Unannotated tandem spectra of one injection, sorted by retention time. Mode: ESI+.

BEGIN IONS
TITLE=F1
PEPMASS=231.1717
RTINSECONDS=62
96.9258 49
97.9611 47
98.0084 49
99.9886 51
101.9541 39
112.0875 44
130.9040 41
130.9382 39
137.0497 43
149.9856 49
154.9034 40
155.9246 49
158.9110 56
158.9304 100
160.9169 45
161.8979 41
161.9638 49
164.9663 39
165.9416 53
166.9584 41
168.9214 86
178.9256 45
180.9489 41
190.0148 41
192.9671 48
193.9387 50
194.9081 46
197.9391 50
199.0410 40
200.9436 41
202.9431 58
204.9041 42
209.0314 42
211.0316 57
212.9232 84
214.9536 58
END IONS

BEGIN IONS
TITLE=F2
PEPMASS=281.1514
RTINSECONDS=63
110.0759 11
118.0648 17
119.0487 34
120.0780 10
131.9696 10
135.0464 14
135.0731 10
136.0755 100
145.0139 12
154.9346 10
155.9197 20
161.9815 10
173.9266 10
176.0776 10
185.1223 10
185.9327 11
188.0829 9
190.0203 11
193.9498 13
200.9464 14
207.0865 10
208.0279 15
211.8853 10
215.8903 10
224.0307 15
224.0724 10
224.8924 13
226.9199 11
230.9314 10
234.9012 10
239.9333 12
251.8950 13
254.9142 10
260.9206 10
263.9045 12
269.9268 10
END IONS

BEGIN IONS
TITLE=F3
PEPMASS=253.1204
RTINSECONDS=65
107.0505 16
110.0754 19
116.0001 16
119.9973 17
120.0804 100
127.0101 16
129.1046 18
131.0498 15
134.0661 19
135.0672 15
142.9601 16
153.0552 20
158.9262 16
164.0779 17
165.9030 16
168.9703 15
169.9334 15
170.9603 15
179.9063 18
182.9112 20
183.9120 25
193.9110 25
194.9290 17
194.9489 24
199.9124 17
200.9277 25
201.9247 19
208.9292 20
212.9227 24
216.9328 47
218.9360 22
221.9130 16
230.9312 33
234.9489 72
235.0781 15
236.9509 24
END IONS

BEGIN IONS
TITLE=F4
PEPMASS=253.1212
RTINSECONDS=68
97.9892 19
103.0518 30
110.0738 20
113.0694 19
117.9870 19
120.0807 100
123.0490 21
124.0223 22
128.9838 23
129.1018 22
136.9425 25
140.9233 32
148.0857 21
156.0539 20
163.9658 24
165.9391 23
168.9209 21
173.0720 21
180.9221 20
181.0699 22
183.9140 43
184.9517 29
191.9424 21
192.9698 21
198.9206 35
200.9500 22
202.9446 19
212.9303 20
216.9335 42
217.9435 20
218.9373 39
230.9314 35
233.9504 20
234.9394 89
236.9515 43
250.8632 20
END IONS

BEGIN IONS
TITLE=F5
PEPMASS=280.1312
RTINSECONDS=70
91.0549 42
101.9500 45
106.9661 48
118.0651 44
120.0841 44
130.0833 40
131.0493 100
134.9423 39
136.0752 70
145.0378 40
147.0949 42
149.0268 38
150.0587 50
159.0691 40
172.0743 63
176.0882 44
182.0646 38
183.0620 46
185.0140 52
191.9373 39
200.0733 63
201.0960 42
202.0482 49
202.8950 39
207.0521 40
212.9150 40
214.9184 40
221.8317 47
226.0579 44
227.8508 55
227.8853 40
232.9379 42
236.9431 44
239.9367 42
262.9232 46
263.9051 59
END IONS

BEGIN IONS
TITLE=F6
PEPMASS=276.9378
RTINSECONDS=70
93.0448 23
103.0546 23
110.0713 55
116.9363 22
124.0689 21
127.0976 25
129.1011 23
130.0869 25
134.9425 100
136.0759 42
140.9139 22
144.0831 23
152.9537 86
157.9741 24
162.9404 23
164.9765 22
167.9198 39
180.9543 25
183.9113 26
187.1070 22
189.9654 27
197.0637 23
198.9610 40
201.9266 26
212.9215 25
213.9297 35
224.9103 25
230.9311 38
231.0554 25
231.9354 27
240.9393 22
241.9413 27
248.9412 26
255.1081 28
268.9532 23
274.8900 29
END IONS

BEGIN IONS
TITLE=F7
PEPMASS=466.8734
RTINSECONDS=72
110.0750 42
156.0812 36
157.1023 44
210.1161 36
219.0659 40
221.1308 36
240.0381 47
253.0999 37
298.1032 36
302.3329 52
308.9751 38
311.8890 42
314.8661 44
317.8572 44
326.9911 46
333.8673 38
334.8613 36
335.3828 42
337.3940 37
344.8817 36
347.3847 39
352.8719 99
354.8805 40
358.8620 40
367.8643 43
368.8950 74
370.1045 39
370.8840 100
374.8828 40
379.2963 40
383.2484 36
387.8478 51
387.8753 46
388.8898 42
393.3268 47
459.8973 44
END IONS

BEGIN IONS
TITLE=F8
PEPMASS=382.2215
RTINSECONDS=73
111.0742 37
127.0392 38
129.1032 100
155.0437 37
181.0710 38
186.1302 51
213.0893 45
215.1103 36
253.0429 35
263.9213 37
265.9102 42
280.9442 36
280.9916 37
284.1363 40
285.1302 40
291.1706 36
295.9033 36
298.9959 37
301.9144 40
303.8922 37
312.9108 51
326.9048 38
327.8807 37
329.3707 40
329.9019 55
331.8795 44
336.8167 40
336.9309 37
340.1120 54
342.0196 38
350.8802 37
353.3899 42
355.7208 41
362.8770 40
365.1325 38
368.8727 43
END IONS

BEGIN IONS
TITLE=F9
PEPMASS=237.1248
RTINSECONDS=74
101.9464 25
103.0537 27
105.0695 27
110.0726 36
120.0811 100
121.0882 32
128.9893 29
135.0672 29
136.0520 25
136.9286 22
140.0293 27
146.0968 25
148.0913 27
153.9305 27
159.0466 32
165.9031 26
166.0878 25
167.9167 31
168.9281 56
170.0145 23
170.9682 32
178.0399 29
178.9261 29
182.9435 32
182.9812 25
183.9146 29
185.9274 28
195.9226 27
198.9428 35
200.9252 76
201.9283 49
212.0505 23
216.9310 22
218.9098 23
218.9382 48
219.9446 23
END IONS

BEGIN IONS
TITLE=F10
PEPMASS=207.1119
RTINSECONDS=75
90.9545 50
100.9341 40
103.0546 44
104.9625 39
110.0696 46
116.0666 45
117.0577 65
118.0670 44
119.0713 48
122.9507 49
122.9762 39
130.0697 47
130.9997 55
135.9377 44
138.9645 68
140.9553 45
143.0719 41
144.0875 55
145.0810 41
146.9664 40
148.9467 45
149.1076 100
152.9551 54
156.9751 39
158.9715 39
158.9871 39
163.0700 40
166.9481 38
168.9222 49
176.0166 47
182.9327 48
186.9628 39
190.9734 51
192.9588 58
194.9127 41
196.9128 41
END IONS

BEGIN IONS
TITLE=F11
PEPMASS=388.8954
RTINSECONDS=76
141.0651 53
145.0546 47
159.0775 62
160.0773 53
187.0743 58
197.1293 48
197.1838 51
215.1394 100
217.0851 49
226.1207 53
238.9478 51
263.0678 53
268.9696 53
280.8782 66
289.1332 50
292.8983 62
301.6862 54
306.9146 48
313.2119 49
314.1390 55
318.0844 48
323.9429 48
324.9143 49
326.6530 55
328.8743 60
329.8933 56
332.8509 53
332.8753 95
334.8699 57
338.0268 50
343.8808 50
344.0912 53
345.8692 56
356.3629 55
356.8929 50
370.8915 55
END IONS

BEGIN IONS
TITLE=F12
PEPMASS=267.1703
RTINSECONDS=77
97.0414 29
98.9774 26
100.0782 27
120.0827 65
128.1070 27
129.1028 46
134.9423 28
135.0117 24
147.1187 27
156.0042 28
156.1235 24
163.0496 27
172.0811 27
173.1304 100
180.9502 35
181.0774 25
182.9354 31
190.0559 24
196.9072 26
198.9315 26
198.9561 26
207.0435 33
209.1796 27
209.9315 31
214.0171 24
220.9256 24
222.9299 26
229.0119 24
231.9305 27
236.1473 24
237.9368 24
238.1149 25
238.9193 29
254.9206 27
260.2002 29
264.1380 26
END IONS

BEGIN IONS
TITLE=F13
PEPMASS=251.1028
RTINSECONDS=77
98.0589 44
108.9554 29
109.0136 31
110.0741 36
112.0811 30
113.9982 37
114.9500 32
121.0767 30
134.9481 32
144.0066 29
146.9182 29
147.1137 31
155.9570 38
164.9331 35
164.9612 49
165.9391 41
170.9603 31
178.9067 29
181.0749 35
189.9105 38
190.0861 33
191.9373 68
192.0586 41
194.9119 54
196.9100 31
198.9293 100
200.9498 86
201.9492 38
207.9351 43
210.9189 31
212.9266 33
214.9585 43
216.9330 67
218.8981 41
234.9436 59
237.8017 30
END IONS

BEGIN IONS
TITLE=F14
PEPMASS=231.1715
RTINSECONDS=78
98.9960 52
110.0717 86
112.0811 53
118.0865 46
120.9541 47
128.9847 48
129.0254 47
130.0674 46
131.0840 49
132.9066 47
133.9800 49
135.9429 51
138.9551 58
142.9863 48
150.9149 51
152.9567 77
154.9495 62
156.9477 59
158.9272 49
163.9046 53
172.9568 50
176.8999 49
176.9793 46
182.0724 52
183.0108 49
184.9517 45
186.0088 52
186.9464 49
200.9464 48
201.9294 50
204.9570 58
212.9170 100
214.9176 51
217.9304 58
219.0247 49
226.0130 51
END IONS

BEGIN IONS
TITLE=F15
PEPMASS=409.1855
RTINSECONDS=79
120.0815 44
122.0708 44
126.0572 42
129.0991 44
130.0969 46
144.0663 82
157.1422 53
166.0924 82
179.1142 49
182.1684 45
185.0005 44
193.1081 51
223.0101 54
225.1216 67
229.1173 100
249.0602 48
263.9698 46
279.0966 46
285.0832 56
295.2600 56
305.6676 51
318.8799 46
319.1963 44
321.8825 46
328.9349 55
329.8878 46
332.8727 99
333.8647 44
334.8541 70
341.2408 87
343.2205 44
352.8775 83
353.3225 55
360.8629 53
370.8921 62
389.4761 43
END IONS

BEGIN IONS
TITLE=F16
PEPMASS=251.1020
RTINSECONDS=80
111.0574 23
123.0468 20
134.9423 42
140.9173 31
145.9501 28
146.0655 26
160.0219 27
162.0980 20
164.9279 20
166.0262 23
170.9603 20
171.0306 20
173.9686 24
175.9034 24
178.9306 20
180.0211 23
181.0721 28
183.9381 21
186.9287 30
192.0393 22
192.9311 21
194.9202 21
195.9171 21
198.9301 46
200.9549 21
200.9972 23
204.9212 20
209.0817 21
212.9150 20
227.0704 20
230.1517 26
230.9344 20
234.9498 100
238.9140 22
239.9210 20
248.9503 20
END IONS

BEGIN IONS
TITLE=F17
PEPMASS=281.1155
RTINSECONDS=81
91.0575 16
98.9842 14
103.0586 29
110.0729 15
111.0721 14
119.0504 26
120.0808 100
124.1132 14
135.0695 13
136.0789 25
138.0674 14
142.0715 14
143.9995 15
145.0810 15
156.9652 15
172.0237 18
172.0759 13
181.1096 14
183.0620 15
192.0724 16
201.9096 14
204.9212 14
205.8967 18
206.8889 18
207.8863 16
209.9562 17
213.0312 13
221.9355 14
226.9115 14
236.9064 15
237.0412 13
237.8777 30
255.0477 15
256.0467 13
263.9091 17
269.9219 27
END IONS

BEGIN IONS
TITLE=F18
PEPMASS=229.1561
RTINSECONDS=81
105.0686 57
109.0769 51
116.0718 100
120.0257 53
121.0307 67
128.9486 86
134.9446 84
137.0264 59
140.0623 68
140.0788 78
140.9564 58
141.9582 86
152.9444 53
155.9180 50
168.9237 90
168.9522 57
169.9444 62
173.1349 55
179.9384 59
179.9597 74
182.9399 86
183.9408 53
189.0531 73
189.1954 56
191.0284 70
191.9398 59
192.1413 64
195.0795 55
196.9324 54
198.1211 57
199.9996 61
200.9444 60
201.9096 52
201.9464 52
204.9529 56
211.1617 69
END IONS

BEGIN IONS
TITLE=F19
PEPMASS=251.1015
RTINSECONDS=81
120.0809 47
122.0620 40
124.9772 46
125.9916 53
138.0557 53
152.0334 76
162.9454 40
164.9296 59
166.0878 45
170.9265 40
176.9793 40
177.9231 40
179.0212 42
180.9454 66
183.0108 46
184.9950 44
191.0340 40
191.9521 47
198.9270 57
198.9568 41
200.0278 42
208.9487 49
209.9488 45
210.9478 47
214.9197 84
216.9336 100
221.0203 40
221.9416 51
229.9133 46
230.9072 47
231.9335 45
232.9259 43
234.9445 78
235.9486 40
238.9140 45
246.1540 55
END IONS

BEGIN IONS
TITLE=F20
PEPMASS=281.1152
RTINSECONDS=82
91.0548 22
95.0578 20
107.0476 17
116.0745 29
118.0692 15
120.0812 100
121.0855 16
130.0878 16
131.0908 18
136.0724 15
136.0889 18
145.0858 16
147.0702 20
148.0058 18
166.0879 17
167.9164 16
168.0764 15
168.9288 17
175.0877 34
182.0643 25
182.1315 16
185.9301 25
196.9144 28
200.9464 18
202.9828 17
207.0120 16
216.8799 18
225.0327 16
230.9374 18
232.9379 16
233.9383 20
239.9394 38
252.9163 18
263.9059 31
269.9215 35
273.0584 17
END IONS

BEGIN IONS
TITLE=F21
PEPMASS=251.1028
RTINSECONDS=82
110.0702 29
113.0228 29
117.9983 32
122.9850 33
126.0676 30
130.0515 29
135.0001 37
136.0938 37
140.9139 35
152.9444 33
155.0263 32
157.1098 28
162.9368 35
162.9658 30
164.9305 43
164.9762 36
176.9290 31
176.9872 35
177.0826 45
179.0185 36
182.9327 38
191.9429 61
192.9671 36
195.1351 29
203.9395 33
209.0817 37
209.9489 31
215.1015 32
216.9393 80
226.9595 36
228.9486 31
229.9163 30
232.9257 30
234.9486 100
235.9422 29
242.0496 29
END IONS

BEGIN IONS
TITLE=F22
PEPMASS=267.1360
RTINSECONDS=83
103.0547 9
119.0465 8
120.0818 100
128.0594 9
130.0669 10
131.0680 9
134.9432 18
137.0777 8
140.0034 9
145.0858 8
146.0583 13
158.0642 9
166.0519 8
166.0878 8
176.8999 12
177.9842 8
178.9147 9
184.9220 9
186.9165 11
193.0196 9
193.0832 10
194.9100 8
200.9267 9
212.9271 8
216.0834 8
218.9406 8
223.0458 8
232.0790 11
235.9180 8
237.1025 8
246.9353 8
248.9440 8
250.8979 8
250.9451 10
254.9632 10
262.9329 9
END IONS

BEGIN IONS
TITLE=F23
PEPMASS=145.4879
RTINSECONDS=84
88.9511 47
89.9551 34
91.0551 22
97.9581 34
98.9564 29
106.0030 20
106.9619 58
115.9695 100
116.0065 19
116.0602 35
116.9344 26
117.0580 54
117.9308 21
118.0650 38
118.9770 22
119.0660 20
121.9718 34
122.0224 24
124.0166 49
124.9796 24
125.9737 33
128.0484 5
133.9810 78
134.9420 44
138.9504 28
142.9858 90
143.0823 31
END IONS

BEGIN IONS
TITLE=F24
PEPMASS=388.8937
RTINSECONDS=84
102.0570 33
110.0768 33
113.0727 34
121.8686 32
136.0845 34
161.0078 36
187.1097 32
207.1065 33
215.1424 41
215.8845 71
239.9086 33
256.8902 54
259.8696 35
261.0677 37
266.0465 33
269.9202 36
276.8851 32
285.8498 37
289.1095 35
290.9013 54
294.8054 36
294.9069 52
297.9006 32
299.9004 34
300.0982 39
304.8922 33
312.9168 100
313.3282 34
322.8942 34
326.3581 41
328.3818 32
340.1120 41
344.0026 35
346.9731 37
354.8891 44
378.9204 34
END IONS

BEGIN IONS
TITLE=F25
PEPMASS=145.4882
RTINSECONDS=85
88.9532 28
89.9494 20
91.0566 16
97.9575 42
97.9887 38
98.9822 18
104.0125 10
106.0034 43
106.9064 21
106.9618 17
107.9626 20
110.9798 14
115.0546 19
115.9744 25
116.9312 14
117.0544 30
117.9589 16
118.0664 89
119.0704 15
119.8970 14
122.0195 32
124.0157 16
124.9760 100
125.9827 14
128.0237 20
132.0450 16
133.9796 90
134.9427 50
134.9862 26
137.0916 13
137.9388 11
139.9587 17
140.9611 20
142.0620 13
142.9861 56
143.0729 23
END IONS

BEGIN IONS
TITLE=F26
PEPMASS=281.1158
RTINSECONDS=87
91.0542 19
99.0555 14
102.0529 15
107.0485 12
110.0707 16
113.0525 14
118.9488 15
119.0493 14
120.0817 100
121.0841 30
126.0072 13
130.0697 12
134.9393 17
145.0834 13
146.0607 13
146.9930 15
149.0567 13
150.0636 14
152.9561 13
153.0306 14
155.0263 16
166.0885 18
168.9289 13
170.0119 14
172.0665 13
192.8952 13
200.9465 16
204.8529 12
230.9321 18
231.9208 16
234.9042 14
242.9174 13
242.9825 16
243.8892 13
254.9523 13
261.0002 14
END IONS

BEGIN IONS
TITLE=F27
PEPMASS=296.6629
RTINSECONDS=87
102.0549 42
115.0482 41
118.0021 48
120.0867 39
129.1042 76
130.0874 100
134.9411 57
136.9495 40
138.0931 49
147.1128 72
158.0617 49
159.0616 39
164.0983 41
167.0478 43
170.0560 41
173.1305 45
176.0855 41
185.0588 45
196.9044 55
196.9575 38
200.9436 46
213.9414 45
222.0927 45
231.9396 41
231.9942 38
238.9540 49
247.7710 40
248.9409 44
251.1073 43
257.1210 53
260.9005 47
269.9301 42
278.1501 85
278.9018 41
281.9332 46
294.1872 51
END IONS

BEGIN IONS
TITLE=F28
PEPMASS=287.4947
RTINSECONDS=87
127.0857 67
129.1055 100
130.0674 36
136.0764 37
142.9601 39
155.0804 37
156.0166 37
157.0899 37
161.9638 45
174.0237 37
175.1150 42
179.0798 36
182.0831 35
185.0262 37
187.9710 44
193.0834 42
195.0906 37
198.0819 34
198.9098 35
199.1140 43
203.9083 44
212.9237 47
224.0962 56
227.0872 48
227.1049 61
239.9086 35
243.9234 56
247.1417 44
253.1727 43
255.8938 39
260.9262 41
261.0490 42
262.9351 63
263.9116 34
279.0634 61
279.9484 36
END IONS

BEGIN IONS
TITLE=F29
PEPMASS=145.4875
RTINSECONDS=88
84.9638 27
88.9529 69
89.9570 13
91.0513 23
96.9944 19
97.9592 26
97.9917 20
98.9545 19
102.9536 25
104.0069 25
106.0058 32
106.9628 50
107.9585 27
111.9611 28
115.9701 34
116.0580 15
116.9306 50
116.9685 26
117.0600 27
117.0765 7
118.0637 63
119.0660 20
120.9651 9
122.0206 20
124.0124 18
124.9755 75
126.0921 21
128.0619 22
133.9803 72
134.9424 53
134.9793 24
136.0450 20
138.9575 26
142.9831 100
143.0386 8
143.0791 31
END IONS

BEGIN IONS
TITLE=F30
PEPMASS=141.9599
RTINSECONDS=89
95.0850 33
97.9552 44
115.0552 100
116.0494 11
116.9344 26
117.0593 30
127.0437 19
134.9448 27
END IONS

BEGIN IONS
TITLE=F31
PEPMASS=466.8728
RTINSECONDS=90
127.0392 51
156.0912 50
190.0258 61
199.0736 51
223.1206 58
243.0539 49
254.1490 61
262.0526 49
270.8889 73
274.8999 83
284.8614 59
297.8991 54
303.9477 51
310.9215 62
311.0917 49
323.8677 68
325.0901 53
327.9023 53
334.8634 71
339.2170 51
342.1226 53
343.1947 54
345.0961 50
350.8894 72
360.9007 51
362.7936 67
368.9129 59
370.8924 100
371.8962 50
376.8351 55
395.8333 62
402.3297 77
409.9098 50
414.3500 57
423.2941 50
423.5111 48
END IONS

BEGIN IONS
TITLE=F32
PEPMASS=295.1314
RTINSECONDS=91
112.9890 30
114.0896 31
116.0557 30
120.0815 100
121.0851 36
125.0462 32
130.0884 35
135.0926 31
136.9379 35
140.9151 30
147.1113 31
153.0921 36
154.0540 37
156.0862 35
158.9330 56
175.0966 35
186.0875 30
186.9274 43
196.0369 41
206.8803 37
209.0673 33
210.0930 38
212.9215 33
215.8903 34
218.9864 31
221.9207 32
230.9314 30
234.9012 35
248.9377 31
251.9203 37
251.9550 34
260.9146 32
261.9205 39
262.9167 38
269.9201 39
277.9042 32
END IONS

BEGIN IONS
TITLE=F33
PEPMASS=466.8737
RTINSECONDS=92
113.0706 37
113.1054 48
187.0825 38
199.9968 38
201.0875 39
230.0069 38
242.9329 44
247.1230 53
282.0836 45
284.8748 48
295.9239 37
311.8855 42
316.8616 38
321.3618 41
328.1654 48
334.8611 83
337.2113 44
342.8887 39
351.8716 41
352.8672 58
353.8773 42
359.3334 40
363.3701 49
367.8490 36
370.8852 52
371.3384 48
378.8429 41
384.8670 38
386.3677 49
388.1301 40
388.8932 100
402.8647 37
403.8680 48
408.8266 65
434.0195 50
436.3279 44
END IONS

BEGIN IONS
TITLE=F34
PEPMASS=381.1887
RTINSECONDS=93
102.9678 51
110.0738 48
125.0684 48
126.0944 51
132.1021 92
138.0674 50
147.1137 53
173.0956 55
210.1190 49
221.8377 51
243.9048 55
244.1317 51
253.0936 53
254.0158 61
261.0484 52
263.9310 56
270.9119 53
278.8938 49
280.9416 52
281.9031 65
283.9116 60
290.9043 58
295.1997 100
312.1175 54
313.1991 52
330.8424 58
330.8858 56
331.2168 55
331.8857 50
333.2577 50
334.3740 60
334.6652 54
342.3656 56
344.3534 56
355.8560 56
372.2172 50
END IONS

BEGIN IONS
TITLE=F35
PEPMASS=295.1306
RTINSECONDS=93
101.9499 9
102.0549 16
103.0566 21
105.0645 11
120.0824 100
121.0851 22
129.0997 11
130.0924 10
138.0939 9
139.0513 12
140.0081 12
140.0411 10
158.0977 10
160.0899 11
166.0857 35
167.0166 14
180.0051 10
186.0957 20
191.9455 12
198.9354 11
201.9153 9
205.0978 11
207.0664 12
209.1422 12
212.9208 12
240.9115 17
255.9161 13
258.9176 9
261.9012 10
266.0465 12
266.8879 11
267.1384 11
269.8964 11
269.9247 9
278.9059 17
282.1471 11
END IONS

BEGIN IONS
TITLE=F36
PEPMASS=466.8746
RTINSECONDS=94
181.0533 21
181.0962 32
204.0902 24
225.1282 24
283.1308 21
284.0558 40
292.9085 23
312.8774 28
328.0140 30
329.8983 26
332.2883 28
332.8716 50
334.9420 26
337.1053 26
341.2498 26
348.8589 22
352.8758 34
354.8655 23
359.8882 24
362.1268 24
365.8706 27
368.8761 27
369.3659 22
370.8837 100
372.8817 33
376.0976 24
381.3145 22
388.8943 91
390.0341 29
398.8522 28
405.1890 24
406.3562 33
406.8963 28
423.8389 22
435.8665 31
464.7585 23
END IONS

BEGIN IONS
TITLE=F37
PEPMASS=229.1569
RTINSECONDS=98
93.0563 48
100.9361 39
101.9511 53
116.0707 72
118.9488 38
118.9662 44
122.9498 39
138.9622 49
139.0842 43
140.9281 47
140.9577 78
148.9127 37
152.9420 35
155.9246 43
158.9722 58
160.8993 44
164.9228 44
164.9740 38
165.9365 41
168.9237 100
170.9604 46
173.9056 39
173.9397 46
177.0720 64
179.0025 40
180.0425 35
182.9408 46
185.0004 36
191.9436 99
192.9588 38
198.0147 65
200.9523 47
203.0566 42
207.9265 36
210.9535 59
213.9210 37
END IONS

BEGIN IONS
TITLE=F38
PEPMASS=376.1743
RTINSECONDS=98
98.0231 45
102.0564 41
136.0404 38
147.1091 39
159.1394 38
181.0601 57
183.1077 43
187.1455 48
195.0684 39
197.1307 59
203.0623 39
203.9111 38
228.8944 45
228.9818 45
272.8809 58
275.8643 39
275.8874 41
276.8940 40
276.9628 51
282.8563 53
290.8763 66
292.9153 44
294.9075 100
300.8351 43
304.8470 38
312.0999 52
320.1250 63
327.8951 41
330.8836 50
331.8821 47
336.8747 45
341.8774 40
351.8726 46
354.8805 78
357.8899 40
363.8292 45
END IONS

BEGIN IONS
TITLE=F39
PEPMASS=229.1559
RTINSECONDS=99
107.9750 28
113.9685 27
116.0706 52
124.9794 29
132.9296 26
134.9400 50
135.9475 28
138.9646 23
154.9024 28
155.0511 24
155.9197 23
156.0315 26
156.9178 26
156.9352 26
156.9751 26
164.0677 23
164.9249 100
167.9119 48
168.0119 24
168.9234 25
175.9535 23
180.9543 24
182.9417 29
184.9382 25
191.9485 47
192.9408 26
192.9837 23
193.9553 30
200.0025 29
201.9605 36
206.0167 28
207.0091 24
207.0521 27
208.9292 23
209.9229 24
213.9196 23
END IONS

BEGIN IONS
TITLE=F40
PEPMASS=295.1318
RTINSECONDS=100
61.9590 12
97.9730 11
101.9585 11
107.0507 10
112.0390 12
118.0346 12
120.0811 100
130.0493 11
130.0878 10
132.0427 12
134.9400 25
149.0618 19
150.0344 13
155.9172 10
166.0881 36
177.0984 10
178.9173 10
220.9582 10
225.8903 10
230.9301 13
231.9285 19
232.9317 10
236.9462 10
242.9112 13
251.9171 11
252.9068 10
258.9128 11
260.8939 14
261.9216 14
262.0526 14
269.9202 19
270.9133 12
274.9494 10
278.8999 15
279.8939 11
288.9132 10
END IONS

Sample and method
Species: Homo sapiens
Acquired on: maXis
Run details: method: maXis qTOF, positive mode; clinical group: cystic fibrosis; material: sputum; extract: ethyl acetate then methanol
Title: 4y longitudinal
